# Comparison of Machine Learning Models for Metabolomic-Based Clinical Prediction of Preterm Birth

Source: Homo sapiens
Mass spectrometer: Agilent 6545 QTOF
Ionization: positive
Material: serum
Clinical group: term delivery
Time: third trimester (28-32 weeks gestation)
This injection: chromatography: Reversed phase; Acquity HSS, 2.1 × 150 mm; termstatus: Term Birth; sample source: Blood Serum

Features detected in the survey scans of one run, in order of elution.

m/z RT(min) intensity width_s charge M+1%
583.853 4.89 3.3e2 10 - -
283.151 4.89 3.2e2 4 - -
692.409 4.89 3.1e2 4 - -
317.156 4.89 5.1e2 8 - -
91.006 4.89 3.2e2 3 - -
658.385 4.89 3.1e2 4 - -
613.377 4.89 2.9e2 4 - -
539.312 4.90 8.9e2 17 - -
253.105 4.90 8.3e2 5 - -
703.413 4.90 7.1e2 12 1 55
809.472 4.90 7.0e2 12 2 66
140.107 4.90 6.8e2 3 - -
572.360 4.90 4.9e2 15 - -
162.089 4.90 4.0e2 2 - -
112.966 4.90 2.6e2 3 - -
181.084 4.90 1.4e3 3 - -
225.110 4.90 1.0e3 9 - -
153.055 4.90 6.6e2 3 - -
754.438 4.90 5.4e2 12 2 49
844.491 4.91 4.1e2 21 - -
69.515 4.91 3.4e2 2 - -
649.877 4.91 1.2e3 16 - -
239.125 4.91 6.6e2 9 - -
900.529 4.91 5.7e2 18 1 63
865.005 4.91 5.1e2 12 1 62
639.387 4.91 4.4e2 13 - -
233.079 4.92 1.2e3 4 - -
527.818 4.92 5.8e2 16 - -
227.125 4.92 3.5e2 7 - -
481.277 4.92 2.9e2 3 - -
221.078 4.92 8.0e2 4 - -
583.351 4.92 5.0e2 16 - -
899.532 4.93 7.1e2 15 - -
182.088 4.93 3.7e2 4 - -
774.453 4.93 2.7e2 3 - -
810.475 4.94 3.8e2 12 - -
768.948 4.94 3.0e2 2 - -
804.474 4.94 2.9e2 6 - -
943.989 4.94 2.8e2 2 - -
695.416 4.94 2.7e2 3 - -
594.844 4.94 7.7e2 16 - -
483.288 4.94 5.8e2 2 - -
340.177 4.94 5.5e2 3 - -
601.350 4.94 4.0e2 11 - -
949.053 4.94 3.7e2 11 - -
131.001 4.94 3.4e2 3 - -
749.445 4.94 3.3e2 5 - -
958.056 4.94 3.2e2 11 - -
199.130 4.94 2.9e2 2 - -
976.072 4.95 4.2e2 10 - -
657.375 4.95 4.2e2 2 - -
205.097 4.95 3.9e2 2 - -
182.984 4.95 2.8e2 8 - -
737.436 4.95 4.3e2 14 - -
638.885 4.95 4.1e2 12 - -
705.412 4.96 1.5e3 14 1 37
490.321 4.96 8.4e2 3 - -
920.538 4.96 7.1e2 10 1 55
329.156 4.96 6.8e2 6 - -
865.506 4.96 5.1e2 13 - -
948.550 4.96 4.3e2 20 - -
627.894 4.96 4.1e2 14 - -
435.218 4.96 3.6e2 5 - -
654.381 4.96 3.3e2 7 - -
238.143 4.96 6.1e2 3 - -
288.033 4.96 5.6e2 3 - -
265.104 4.96 5.6e2 5 - -
109.064 4.96 4.5e2 3 - -
169.086 4.96 3.8e2 3 - -
713.412 4.96 3.3e2 11 - -
656.883 4.97 4.1e2 16 - -
815.483 4.97 3.5e2 8 - -
359.167 4.97 3.3e2 2 - -
921.039 4.97 5.0e2 9 - -
566.329 4.97 3.3e2 3 - -
860.508 4.97 2.9e2 8 - -
279.181 4.98 6.5e2 3 - -
165.088 4.99 1.0e3 4 - -
211.130 4.99 3.8e2 2 - -
572.862 4.99 3.3e2 6 - -
825.480 4.99 2.8e2 1 - -
678.400 4.99 2.7e2 3 - -
465.266 4.99 7.1e2 6 - -
636.371 5.00 4.8e2 20 - -
214.149 5.00 3.8e2 2 - -
924.536 5.00 3.1e2 2 - -
769.449 5.00 3.0e2 3 - -
915.531 5.00 2.9e2 4 - -
979.568 5.00 2.8e2 3 - -
207.099 5.00 8.4e2 5 - -
179.065 5.00 5.4e2 4 - -
814.481 5.00 5.4e2 13 - -
976.573 5.00 4.8e2 13 - -
823.485 5.00 4.7e2 18 - -
765.451 5.00 3.7e2 4 - -
657.384 5.00 3.4e2 13 - -
91.006 5.00 3.3e2 3 - -
936.543 5.00 2.9e2 9 - -
271.115 5.01 1.3e3 3 - -
196.094 5.01 4.8e2 6 - -
762.450 5.01 3.4e2 17 - -
213.110 5.01 3.0e2 2 - -
692.414 5.01 3.0e2 5 - -
175.073 5.01 7.3e2 3 - -
650.880 5.01 4.2e2 15 - -
683.426 5.01 3.8e2 12 - -
69.515 5.01 3.6e2 7 - -
863.500 5.01 3.3e2 10 - -
82.021 5.01 2.9e2 5 - -
998.578 5.01 2.9e2 2 - -
821.476 5.01 2.8e2 6 - -
705.912 5.02 1.0e3 14 - -
221.114 5.02 8.9e2 9 - -
712.418 5.02 4.9e2 16 2 80
824.481 5.02 4.2e2 20 1 68
760.945 5.02 1.3e3 13 1 48
105.033 5.02 8.5e2 2 - -
219.062 5.02 7.1e2 3 - -
372.225 5.02 4.3e2 3 - -
880.018 5.02 3.6e2 14 - -
955.557 5.02 3.6e2 6 - -
769.456 5.02 2.9e2 7 - -
913.539 5.02 2.6e2 7 - -
109.101 5.03 1.2e3 3 - -
817.482 5.03 8.5e2 13 - -
362.189 5.03 5.7e2 4 - -
138.530 5.03 5.5e2 3 - -
925.548 5.03 4.5e2 19 - -
227.125 5.03 4.0e2 6 - -
750.453 5.03 3.1e2 16 - -
817.984 5.03 2.9e2 4 - -
747.438 5.04 4.0e2 22 - -
131.001 5.04 3.8e2 2 - -
281.033 5.04 3.6e2 1 - -
766.459 5.04 3.1e2 3 - -
850.495 5.04 3.0e2 2 - -
805.484 5.04 2.7e2 5 - -
831.484 5.04 2.7e2 4 - -
761.447 5.04 1.2e3 14 - -
361.182 5.04 5.3e2 8 - -
153.091 5.04 4.6e2 12 - -
858.504 5.04 3.9e2 18 - -
848.501 5.04 3.8e2 24 - -
813.478 5.04 2.9e2 8 - -
111.080 5.05 9.5e2 4 - -
235.094 5.05 4.6e2 5 - -
237.109 5.05 3.5e2 9 - -
239.089 5.05 1.5e3 6 - -
257.099 5.05 1.0e3 3 - -
223.093 5.05 3.9e2 9 - -
991.582 5.05 3.4e2 16 - -
974.567 5.05 3.1e2 7 - -
816.480 5.06 1.6e3 13 2 82
927.547 5.06 1.3e3 13 - -
767.952 5.06 4.2e2 14 2 112
803.477 5.06 3.4e2 15 - -
872.515 5.06 1.3e3 13 2 56
215.127 5.06 6.1e2 5 - -
802.479 5.06 3.7e2 21 - -
211.093 5.06 3.6e2 7 - -
285.130 5.06 3.4e2 6 - -
811.477 5.06 3.0e2 2 - -
272.153 5.07 6.2e2 4 - -
114.091 5.07 4.9e2 4 - -
879.520 5.07 4.7e2 17 - -
937.544 5.07 3.6e2 2 - -
989.577 5.07 3.3e2 6 - -
975.565 5.07 2.7e2 3 - -
539.303 5.07 1.4e3 3 1 23
929.049 5.07 3.7e2 12 - -
219.098 5.07 2.8e2 2 - -
91.006 5.07 2.8e2 2 - -
926.546 5.07 2.6e2 6 - -
998.587 5.08 3.1e2 3 - -
979.570 5.08 2.7e2 4 - -
872.013 5.09 1.2e3 14 - -
392.232 5.09 4.7e2 7 - -
935.548 5.09 3.9e2 22 - -
177.088 5.09 1.0e3 4 - -
124.557 5.09 5.4e2 6 - -
956.559 5.09 2.7e2 3 - -
928.048 5.10 1.3e3 12 2 61
879.019 5.10 4.2e2 14 - -
983.582 5.10 1.3e3 12 2 65
69.515 5.10 3.3e2 2 - -
943.988 5.10 2.9e2 5 - -
934.551 5.11 5.0e2 17 - -
111.967 5.11 3.1e2 2 - -
955.558 5.11 2.8e2 8 - -
914.538 5.11 2.7e2 3 - -
335.137 5.11 1.2e3 6 - -
189.089 5.11 1.1e3 3 - -
509.292 5.11 4.8e2 5 - -
823.987 5.11 4.1e2 13 - -
199.131 5.11 4.0e2 2 - -
279.084 5.11 3.8e2 2 - -
983.080 5.12 9.4e2 12 - -
384.204 5.12 3.3e2 1 - -
145.070 5.12 1.3e3 3 - -
287.146 5.12 5.5e2 24 - -
880.516 5.12 3.5e2 16 - -
788.464 5.12 2.9e2 3 - -
167.106 5.12 2.8e2 3 - -
150.089 5.12 2.8e2 2 - -
244.979 5.13 5.4e2 6 - -
935.054 5.13 4.5e2 15 - -
913.542 5.13 3.4e2 8 - -
112.966 5.13 2.7e2 3 - -
207.063 5.13 7.7e2 3 - -
990.087 5.14 4.2e2 9 2 105
936.550 5.14 3.4e2 7 - -
594.360 5.15 4.5e2 3 - -
774.454 5.15 3.5e2 15 - -
969.569 5.15 3.4e2 19 - -
300.216 5.16 6.3e2 3 - -
483.293 5.16 4.6e2 2 - -
109.100 5.16 6.4e2 3 - -
811.475 5.16 4.3e2 8 - -
313.160 5.16 3.6e2 4 - -
251.089 5.17 7.5e2 4 - -
82.020 5.17 2.8e2 4 - -
886.525 5.17 2.7e2 3 - -
269.099 5.18 1.4e3 4 - -
297.130 5.18 3.5e2 4 - -
583.328 5.19 6.4e2 3 - -
207.158 5.20 8.6e2 10 - -
249.109 5.20 5.7e2 16 - -
885.522 5.20 3.8e2 16 - -
943.988 5.20 2.9e2 6 - -
150.091 5.20 5.0e2 5 - -
406.215 5.20 4.9e2 2 - -
164.104 5.20 4.6e2 4 - -
240.121 5.20 4.2e2 3 - -
922.879 5.20 3.5e2 8 - -
190.081 5.21 1.4e3 3 - -
212.062 5.22 4.8e2 2 - -
210.065 5.22 1.4e3 3 - -
135.044 5.22 4.6e2 3 - -
959.901 5.22 3.6e2 8 - -
405.208 5.23 5.2e2 10 - -
996.588 5.23 3.8e2 12 - -
253.140 5.23 3.4e2 15 - -
128.026 5.23 3.3e2 3 - -
317.192 5.23 9.3e2 9 - -
594.360 5.23 2.9e2 1 - -
291.111 5.24 9.1e2 11 - -
997.589 5.25 3.6e2 6 - -
217.106 5.25 2.9e2 3 - -
205.084 5.25 4.3e2 4 - -
731.758 5.25 3.4e2 2 - -
295.151 5.25 3.4e2 12 - -
299.182 5.26 3.9e2 6 - -
720.766 5.26 1.6e3 4 2 71
717.757 5.26 1.5e3 4 2 72
698.784 5.26 1.5e3 4 2 84
283.114 5.26 6.5e2 5 - -
959.566 5.26 4.5e2 12 - -
123.057 5.26 4.3e2 10 - -
728.749 5.26 3.9e2 3 - -
275.172 5.26 3.6e2 3 - -
725.743 5.26 3.2e2 3 - -
111.968 5.26 3.2e2 11 - -
316.172 5.27 4.4e2 4 - -
241.140 5.27 4.0e2 3 - -
428.230 5.27 3.3e2 1 - -
327.177 5.27 3.2e2 2 - -
69.515 5.28 3.9e2 11 - -
732.258 5.28 3.6e2 2 - -
222.110 5.28 3.5e2 3 - -
243.120 5.28 4.3e2 7 - -
208.130 5.29 1.5e3 5 - -
297.130 5.29 1.3e3 4 - -
279.120 5.29 1.0e3 4 - -
321.130 5.29 5.0e2 10 - -
386.240 5.29 4.8e2 4 - -
497.308 5.29 4.3e2 6 - -
105.954 5.29 4.0e2 2 - -
231.158 5.30 1.6e3 3 - -
329.156 5.30 8.3e2 8 - -
206.115 5.30 7.0e2 4 - -
186.149 5.30 4.1e2 5 - -
343.171 5.31 1.4e3 6 - -
144.061 5.31 3.9e2 3 - -
139.112 5.31 2.9e2 2 - -
121.966 5.31 3.3e2 4 - -
253.105 5.31 3.2e2 5 - -
239.125 5.32 3.8e2 9 - -
261.109 5.32 9.4e2 4 - -
184.206 5.32 3.9e2 3 - -
327.176 5.33 3.1e2 4 - -
112.967 5.33 2.8e2 2 - -
331.171 5.33 3.3e2 2 - -
69.515 5.34 3.3e2 7 - -
231.023 5.34 1.1e3 3 - -
450.242 5.34 3.2e2 2 - -
479.281 5.35 1.2e3 7 - -
228.129 5.35 4.2e2 3 - -
449.234 5.35 4.0e2 7 - -
267.156 5.36 5.2e2 4 - -
325.125 5.37 1.3e3 3 - -
265.141 5.37 3.4e2 5 - -
608.375 5.37 2.6e2 2 - -
265.104 5.38 4.0e2 5 - -
119.960 5.38 3.9e2 39 - -
249.109 5.38 3.1e2 5 - -
719.444 5.38 2.9e2 1 - -
215.065 5.38 5.6e2 11 - -
61.508 5.38 5.2e2 37 - -
281.135 5.38 3.8e2 10 - -
182.984 5.38 2.9e2 3 - -
153.090 5.39 2.8e2 7 - -
218.211 5.40 9.4e2 4 - -
272.185 5.41 8.8e2 4 - -
285.130 5.41 6.0e2 8 - -
207.099 5.41 9.6e2 4 - -
197.117 5.41 8.0e2 3 - -
223.130 5.42 4.8e2 4 - -
619.750 5.42 5.2e2 4 2 62
289.143 5.42 3.0e2 2 - -
197.078 5.43 6.4e2 4 - -
523.307 5.43 7.3e2 7 - -
638.723 5.43 6.3e2 4 2 79
293.135 5.43 3.5e2 8 - -
111.080 5.44 1.4e3 10 - -
237.109 5.44 8.3e2 5 - -
127.538 5.44 3.9e2 3 - -
943.988 5.44 3.0e2 10 - -
107.069 5.45 5.0e2 3 - -
209.114 5.46 9.6e2 4 - -
247.085 5.46 7.5e2 4 - -
121.556 5.46 6.4e2 3 - -
101.043 5.46 5.6e2 4 - -
425.300 5.47 1.0e3 3 1 28
221.114 5.47 5.5e2 14 - -
373.182 5.47 5.0e2 4 - -
107.966 5.47 2.8e2 3 - -
493.260 5.47 2.9e2 6 - -
223.169 5.48 9.5e2 3 - -
241.203 5.48 5.4e2 4 - -
608.377 5.48 3.5e2 2 - -
299.182 5.48 3.5e2 5 - -
287.146 5.49 1.4e3 4 - -
82.022 5.49 3.0e2 3 - -
386.240 5.49 2.9e2 2 - -
121.966 5.49 2.9e2 3 - -
279.119 5.49 1.1e3 9 - -
191.068 5.49 6.3e2 4 - -
343.172 5.50 9.1e2 5 - -
182.190 5.50 6.4e2 3 - -
91.006 5.50 3.7e2 24 - -
127.073 5.50 4.4e2 23 - -
157.017 5.50 4.2e2 2 - -
227.059 5.51 1.5e3 3 - -
255.057 5.51 3.9e2 2 - -
284.057 5.52 9.0e2 4 - -
208.086 5.52 5.8e2 2 - -
180.033 5.52 4.3e2 2 - -
165.067 5.52 3.7e2 3 - -
253.140 5.52 1.4e3 4 - -
171.101 5.52 9.5e2 3 - -
245.069 5.52 5.3e2 4 - -
125.541 5.52 4.9e2 13 - -
139.006 5.52 3.1e2 3 - -
497.309 5.53 3.5e2 4 - -
223.094 5.53 6.9e2 6 - -
277.102 5.53 5.7e2 4 - -
567.333 5.53 5.6e2 6 - -
309.166 5.53 3.6e2 4 - -
233.138 5.54 4.0e2 3 - -
321.130 5.54 3.5e2 8 - -
215.127 5.54 7.5e2 4 - -
156.559 5.54 5.0e2 3 - -
345.187 5.54 4.0e2 10 - -
69.515 5.55 3.4e2 5 - -
105.953 5.55 3.0e2 5 - -
241.141 5.57 2.9e2 3 - -
90.507 5.57 1.4e3 269 - -
101.060 5.57 8.6e2 5 - -
281.135 5.57 3.1e2 5 - -
179.002 5.58 1.2e3 3 - -
269.135 5.58 1.1e3 6 - -
235.154 5.58 7.8e2 7 - -
329.156 5.58 5.7e2 6 - -
160.991 5.58 4.4e2 3 - -
121.966 5.58 3.7e2 3 - -
241.068 5.58 1.5e3 4 - -
283.151 5.58 1.1e3 4 - -
297.130 5.58 5.1e2 4 - -
225.146 5.58 4.1e2 4 - -
217.989 5.59 5.9e2 3 - -
91.006 5.59 3.5e2 3 - -
285.130 5.59 2.8e2 3 - -
234.993 5.59 4.3e2 3 - -
202.017 5.59 3.0e2 2 - -
197.115 5.60 7.6e2 5 - -
229.141 5.60 4.1e2 4 - -
239.125 5.60 6.5e2 5 - -
611.360 5.61 3.0e2 3 - -
237.109 5.62 3.5e2 7 - -
309.130 5.62 3.0e2 4 - -
